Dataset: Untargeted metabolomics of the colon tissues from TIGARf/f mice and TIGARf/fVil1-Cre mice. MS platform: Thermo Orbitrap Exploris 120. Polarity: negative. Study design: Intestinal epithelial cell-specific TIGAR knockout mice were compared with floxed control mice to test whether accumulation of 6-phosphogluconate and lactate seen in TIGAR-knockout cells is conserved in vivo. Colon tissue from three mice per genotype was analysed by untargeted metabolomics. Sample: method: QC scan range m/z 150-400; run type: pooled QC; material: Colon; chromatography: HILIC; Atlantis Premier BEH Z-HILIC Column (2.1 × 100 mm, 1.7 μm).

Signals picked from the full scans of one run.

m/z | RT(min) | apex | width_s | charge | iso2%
364.9780 | 3.98 | 1.0e4 | 11 | - | -
228.9690 | 3.98 | 9.8e3 | 9 | - | -
188.0096 | 3.98 | 4.8e3 | 3 | - | -
340.9341 | 3.98 | 4.5e3 | 8 | - | -
220.9135 | 3.98 | 4.1e3 | 10 | - | -
338.9368 | 3.98 | 3.8e3 | 10 | - | -
166.0134 | 3.99 | 2.9e4 | 4 | - | -
390.0000 | 3.99 | 2.4e4 | 10 | - | -
165.0054 | 3.99 | 2.2e4 | 3 | - | -
168.0181 | 3.99 | 1.4e4 | 3 | - | -
189.0029 | 3.99 | 9.5e3 | 2 | - | -
204.9244 | 3.99 | 8.5e3 | 10 | - | -
246.9616 | 3.99 | 6.3e3 | 2 | - | -
182.0316 | 3.99 | 6.1e3 | 2 | - | -
273.9808 | 3.99 | 5.4e3 | 2 | - | -
171.0304 | 3.99 | 4.4e3 | 14 | - | -
266.9465 | 4.00 | 4.4e3 | 4 | - | -
215.8376 | 4.00 | 4.3e3 | 19 | - | -
201.9057 | 4.00 | 3.8e3 | 11 | - | -
195.9058 | 4.01 | 2.9e4 | 22 | - | -
178.8153 | 4.01 | 1.1e4 | 3 | - | -
182.9095 | 4.01 | 8.4e3 | 22 | - | -
176.8174 | 4.01 | 8.2e3 | 3 | - | -
228.7988 | 4.01 | 7.0e3 | 4 | - | -
180.8129 | 4.01 | 5.0e3 | 3 | - | -
168.0414 | 4.01 | 3.2e3 | 6 | - | -
236.9528 | 4.02 | 2.4e4 | 27 | - | -
383.1065 | 4.02 | 1.2e4 | 8 | - | -
363.9990 | 4.02 | 8.4e3 | 4 | - | -
237.8711 | 4.02 | 7.1e3 | 21 | - | -
221.9843 | 4.02 | 6.3e3 | 5 | - | -
316.8900 | 4.02 | 6.2e3 | 5 | - | -
234.8722 | 4.02 | 6.1e3 | 18 | - | -
167.0362 | 4.02 | 5.8e3 | 67 | - | -
284.9709 | 4.02 | 4.9e3 | 2 | - | -
385.9889 | 4.02 | 4.9e3 | 4 | - | -
189.9969 | 4.02 | 4.2e3 | 8 | - | -
188.9956 | 4.02 | 3.4e3 | 3 | - | -
304.9790 | 4.03 | 2.5e4 | 5 | 1 | -
314.9297 | 4.03 | 2.3e4 | 4 | 1 | -
